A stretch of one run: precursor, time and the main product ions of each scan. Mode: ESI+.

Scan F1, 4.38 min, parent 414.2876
"n","mz","Abundance"
"1","409.1179","31"
"2","397.4162","999"
"3","396.3879","185"
"4","395.7064","109"
"5","378.3398","44"
"6","373.2555","43"
"7","357.2061","37"
"8","355.3589","42"
"9","354.7010","42"
"10","334.2174","60"
"11","332.9475","20"
"12","325.1818","29"
"13","314.3225","32"
"14","301.2607","30"
"15","274.2343","30"
"16","270.2506","41"
"17","172.9217","22"

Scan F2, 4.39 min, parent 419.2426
"n","mz","Abundance"
"1","402.3298","988"
"2","400.4832","522"
"3","387.2030","125"
"4","384.3578","138"
"5","383.2706","142"
"6","376.2361","91"
"7","363.2299","635"
"8","358.3300","96"
"9","357.1957","70"
"10","353.2029","101"
"11","351.1165","285"
"12","345.1714","510"
"13","338.0609","419"
"14","334.1244","59"
"15","312.1843","275"
"16","302.6950","60"
"17","301.2654","158"
"18","293.2000","679"
"19","285.0925","58"
"20","275.1984","621"
"21","266.9347","95"
"22","265.2984","251"
"23","247.1836","281"
"24","237.2507","367"
"25","235.1215","97"
"26","227.2463","259"
"27","197.1454","118"
"28","189.1159","155"
"29","166.9185","211"
"30","165.0088","114"
"31","149.0283","146"
"32","135.1078","82"
"33","129.0382","243"
"34","127.1072","999"
"35","121.9969","162"
"36","95.0863","258"

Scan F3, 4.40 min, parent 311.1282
"n","mz","Abundance"
"1","294.3215","111"
"2","293.3631","804"
"3","279.2971","85"
"4","275.2014","288"
"5","268.2843","391"
"6","255.0718","26"
"7","252.9547","41"
"8","251.2792","191"
"9","247.1672","95"
"10","238.2110","35"
"11","237.2163","289"
"12","213.0809","125"
"13","211.1476","68"
"14","182.0746","38"
"15","179.2037","250"
"16","167.1888","32"
"17","149.1021","80"
"18","142.9586","999"
"19","125.0163","69"
"20","123.0799","37"
"21","107.1017","39"
"22","81.0757","30"
"23","79.0788","53"

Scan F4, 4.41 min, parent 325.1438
"n","mz","Abundance"
"1","307.2862","633"
"2","291.2384","68"
"3","290.3331","135"
"4","289.2777","236"
"5","268.1130","66"
"6","267.1139","123"
"7","251.2549","136"
"8","239.2454","50"
"9","237.2627","45"
"10","233.2585","24"
"11","229.1797","102"
"12","197.0989","32"
"13","192.1692","29"
"14","182.2225","55"
"15","178.2256","80"
"16","153.1764","221"
"17","142.9201","999"
"18","139.1772","97"
"19","126.1049","48"
"20","117.0772","50"
"21","102.0565","67"
"22","85.0168","38"

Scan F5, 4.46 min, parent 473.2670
"n","mz","Abundance"
"1","456.2935","611"
"2","455.4787","549"
"3","442.4364","131"
"4","441.4205","52"
"5","439.3563","37"
"6","438.4315","134"
"7","427.6992","174"
"8","415.3316","440"
"9","414.1053","60"
"10","412.7513","346"
"11","408.8220","168"
"12","405.0885","116"
"13","391.2474","241"
"14","388.0262","150"
"15","386.2693","186"
"16","384.9707","302"
"17","357.3602","43"
"18","354.3186","318"
"19","329.1908","167"
"20","312.3397","106"
"21","311.1854","346"
"22","305.0428","226"
"23","297.2611","91"
"24","286.9341","142"
"25","256.2106","146"
"26","255.1843","80"
"27","240.9077","999"
"28","209.0969","120"
"29","197.1515","276"
"30","185.1685","103"
"31","117.1424","62"

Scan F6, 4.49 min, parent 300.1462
"n","mz","Abundance"
"1","300.1459","999"
"2","282.2816","12"
"3","269.2702","15"
"4","268.2645","34"
"5","251.2995","7"
"6","239.2493","14"
"7","239.2211","19"
"8","222.8050","7"
"9","189.0444","8"
"10","173.2109","7"
"11","163.1280","7"
"12","147.0223","8"
"13","142.0545","7"
"14","121.9498","7"
"15","116.9788","7"
"16","100.0011","9"
"17","94.8955","7"

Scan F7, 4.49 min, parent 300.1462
"n","mz","Abundance"
"1","283.3244","513"
"2","282.3096","979"
"3","269.2682","160"
"4","240.2258","96"
"5","238.2121","999"
"6","225.2759","29"
"7","212.1615","23"
"8","156.9769","56"
"9","140.9262","50"
"10","90.0707","39"
"11","67.0552","25"

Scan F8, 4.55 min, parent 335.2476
"n","mz","Abundance"
"1","335.2480","149"
"2","299.2709","48"
"3","274.1947","999"
"4","238.2178","243"

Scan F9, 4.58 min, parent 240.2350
"n","mz","Abundance"
"1","223.2049","360"
"2","222.2356","725"
"3","208.2646","227"
"4","194.1600","139"
"5","181.2146","999"
"6","154.2013","110"
"7","87.1190","68"

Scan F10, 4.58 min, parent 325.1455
"n","mz","Abundance"
"1","325.1440","766"
"2","299.2751","20"
"3","275.8303","20"
"4","264.2344","101"
"5","257.8787","23"
"6","248.8479","20"
"7","234.0952","21"
"8","200.8576","24"
"9","187.1114","20"
"10","142.9393","999"

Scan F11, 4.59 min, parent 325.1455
"n","mz","Abundance"
"1","308.3152","113"
"2","307.2475","418"
"3","291.1104","79"
"4","283.1691","73"
"5","281.2248","23"
"6","280.3507","31"
"7","279.2293","108"
"8","269.1113","52"
"9","268.1741","101"
"10","267.3192","46"
"11","265.1794","204"
"12","264.2950","831"
"13","253.1049","27"
"14","252.2671","100"
"15","250.9756","20"
"16","243.0108","35"
"17","238.7939","24"
"18","237.1789","20"
"19","195.0271","84"
"20","185.1263","39"
"21","171.1874","33"
"22","167.0732","79"
"23","142.9455","999"
"24","137.0685","23"

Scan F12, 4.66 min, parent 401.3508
"n","mz","Abundance"
"1","392.8298","235"
"2","383.1770","201"
"3","365.3680","156"
"4","357.3083","136"
"5","353.9750","71"
"6","345.1719","43"
"7","343.2529","999"
"8","342.0927","38"
"9","341.1869","86"
"10","340.3826","236"
"11","316.8215","51"
"12","301.2858","56"
"13","299.1812","26"
"14","287.2230","70"
"15","280.9911","32"
"16","269.1656","45"
"17","253.2515","32"
"18","244.9287","22"
"19","236.9202","137"
"20","218.9844","660"
"21","201.0356","67"
"22","195.0568","27"
"23","179.1086","95"
"24","149.0966","77"
"25","123.0095","38"
"26","117.0482","150"
"27","96.9040","34"

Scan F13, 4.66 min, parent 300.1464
"n","mz","Abundance"
"1","300.1461","999"
"2","282.2815","6"
"3","282.2423","7"
"4","268.2644","38"
"5","239.2495","52"
"6","239.2259","7"
"7","208.1316","8"
"8","200.0524","7"
"9","93.9913","7"

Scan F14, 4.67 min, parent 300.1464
"n","mz","Abundance"
"1","283.2851","280"
"2","282.2334","727"
"3","273.1882","26"
"4","272.2202","28"
"5","265.2855","45"
"6","264.1779","26"
"7","243.2686","47"
"8","242.0842","78"
"9","239.2404","999"
"10","222.1715","74"
"11","210.1964","23"
"12","208.1740","29"
"13","200.1796","121"
"14","178.1797","30"
"15","142.1146","33"
"16","129.0726","28"
"17","123.0468","31"
"18","116.1179","127"
"19","102.0975","36"
"20","82.9569","36"
"21","59.0531","42"

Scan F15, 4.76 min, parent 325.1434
"n","mz","Abundance"
"1","325.1436","887"
"2","264.2338","391"
"3","237.1132","41"
"4","223.0789","23"
"5","142.9393","999"

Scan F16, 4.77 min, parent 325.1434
"n","mz","Abundance"
"1","307.2962","231"
"2","306.3695","25"
"3","293.1427","169"
"4","289.3166","76"
"5","279.2320","77"
"6","269.2014","101"
"7","267.3268","45"
"8","264.2984","999"
"9","251.2866","42"
"10","237.1450","38"
"11","233.0620","36"
"12","231.2756","20"
"13","142.9681","399"

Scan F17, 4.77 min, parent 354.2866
"n","mz","Abundance"
"1","337.2455","107"
"2","336.1170","38"
"3","175.0417","445"
"4","103.0205","999"

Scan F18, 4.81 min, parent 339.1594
"n","mz","Abundance"
"1","339.1593","999"
"2","324.0493","14"
"3","265.2821","16"
"4","265.2531","37"
"5","142.9394","664"
"6","137.1331","14"
"7","95.0858","25"

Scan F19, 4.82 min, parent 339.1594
"n","mz","Abundance"
"1","322.2289","223"
"2","320.3488","88"
"3","305.3152","47"
"4","297.1606","89"
"5","279.3445","60"
"6","266.2989","133"
"7","265.3220","945"
"8","255.1763","50"
"9","254.2666","137"
"10","251.0697","97"
"11","234.1944","51"
"12","224.1922","115"
"13","223.2487","105"
"14","199.2170","109"
"15","195.2350","45"
"16","193.2021","70"
"17","179.1480","46"
"18","178.1291","56"
"19","153.0183","40"
"20","151.1821","91"
"21","149.1886","223"
"22","142.9013","999"
"23","139.0759","149"
"24","135.1771","40"
"25","123.1426","159"
"26","112.0820","42"
"27","95.0870","55"
"28","81.0245","41"

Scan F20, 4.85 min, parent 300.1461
"n","mz","Abundance"
"1","300.1459","999"
"2","268.2647","28"
"3","221.8580","7"
"4","177.8293","7"
"5","168.8792","6"
"6","153.0760","7"
"7","141.9219","6"
"8","114.9810","6"
"9","111.8663","7"

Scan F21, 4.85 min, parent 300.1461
"n","mz","Abundance"
"1","283.3042","613"
"2","282.2951","999"
"3","269.1619","217"
"4","268.2795","673"
"5","257.8628","35"
"6","257.0193","39"
"7","244.3011","76"
"8","243.2801","82"
"9","239.2398","250"
"10","238.2061","599"
"11","229.1466","48"
"12","178.0874","49"
"13","129.0804","35"
"14","99.1239","151"
"15","90.1272","193"

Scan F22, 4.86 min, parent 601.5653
"n","mz","Abundance"
"1","593.2031","159"
"2","584.5383","403"
"3","583.4234","399"
"4","567.2551","52"
"5","547.6845","42"
"6","543.3389","189"
"7","542.3760","120"
"8","541.1756","129"
"9","519.2623","220"
"10","517.2755","138"
"11","505.8088","44"
"12","496.2751","61"
"13","491.4544","130"
"14","483.3723","98"
"15","480.9119","88"
"16","463.4126","101"
"17","459.4321","83"
"18","458.5355","59"
"19","432.0802","60"
"20","419.2928","125"
"21","415.4521","104"
"22","401.7032","281"
"23","400.9355","67"
"24","364.4415","45"
"25","340.2318","78"
"26","339.1790","168"
"27","323.1175","64"
"28","322.2265","43"
"29","317.1928","59"
"30","301.3156","999"
"31","285.1756","52"
"32","246.7838","81"
"33","240.1900","107"
"34","198.9219","71"
"35","183.2112","79"
"36","177.1795","71"

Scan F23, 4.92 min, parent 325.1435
"n","mz","Abundance"
"1","325.1436","679"
"2","264.2337","305"
"3","142.9393","999"

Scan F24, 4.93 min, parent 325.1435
"n","mz","Abundance"
"1","308.2672","62"
"2","307.3413","71"
"3","293.3425","35"
"4","289.1685","38"
"5","279.2006","76"
"6","264.2483","999"
"7","263.2735","145"
"8","142.8956","303"

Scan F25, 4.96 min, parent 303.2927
"n","mz","Abundance"
"1","303.2892","187"
"2","242.2397","999"
"3","241.2369","271"
"4","240.2348","132"
"5","220.9725","61"
"6","165.2047","24"
"7","126.1639","23"
"8","113.1244","23"

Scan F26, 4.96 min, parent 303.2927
"n","mz","Abundance"
"1","242.2808","628"
"2","241.2685","999"
"3","240.3062","207"

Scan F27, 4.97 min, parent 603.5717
"n","mz","Abundance"
"1","592.0447","155"
"2","586.0936","582"
"3","567.5583","277"
"4","566.4965","215"
"5","547.6992","172"
"6","545.1501","356"
"7","544.0538","135"
"8","543.2524","163"
"9","524.8558","985"
"10","521.2286","288"
"11","519.1873","116"
"12","511.5211","150"
"13","510.2347","234"
"14","494.3684","181"
"15","482.2747","135"
"16","465.3171","102"
"17","457.3169","172"
"18","402.2557","108"
"19","401.2269","165"
"20","361.0686","153"
"21","341.2462","250"
"22","339.3387","213"
"23","321.3204","132"
"24","303.3445","578"
"25","302.3120","643"
"26","301.3445","807"
"27","280.7770","112"
"28","273.1089","105"
"29","265.3005","999"
"30","259.1450","126"
"31","257.1670","150"
"32","247.2959","139"
"33","241.2610","159"
"34","179.1863","128"
"35","175.1564","109"
"36","149.0650","158"

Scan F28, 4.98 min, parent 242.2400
"n","mz","Abundance"
"1","225.2421","999"
"2","224.1571","319"
"3","214.2605","603"
"4","213.2495","132"
"5","207.1655","200"
"6","172.2004","711"
"7","141.0909","339"
"8","98.0723","226"
"9","68.0370","258"

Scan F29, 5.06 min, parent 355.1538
"n","mz","Abundance"
"1","355.1546","999"
"2","292.8062","13"
"3","247.0506","12"
"4","142.9396","112"
"5","103.0128","13"
"6","92.9062","12"

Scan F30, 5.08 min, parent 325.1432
"n","mz","Abundance"
"1","308.1744","23"
"2","307.2771","106"
"3","306.2988","67"
"4","289.3082","45"
"5","279.2236","58"
"6","272.2638","28"
"7","264.2996","169"
"8","263.2333","999"
"9","251.3154","74"
"10","249.1107","25"
"11","210.2166","26"
"12","209.0722","23"
"13","195.1629","26"
"14","142.8808","599"

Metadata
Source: Homo sapiens
MS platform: LTQ Orbitrap Velos
Study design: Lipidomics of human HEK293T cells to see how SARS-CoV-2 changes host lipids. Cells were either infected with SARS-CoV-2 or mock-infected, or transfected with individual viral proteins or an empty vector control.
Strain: HEK293T
Treatment: viral protein NSP6 plasmid
Material: cells
Time: 48 h
Study: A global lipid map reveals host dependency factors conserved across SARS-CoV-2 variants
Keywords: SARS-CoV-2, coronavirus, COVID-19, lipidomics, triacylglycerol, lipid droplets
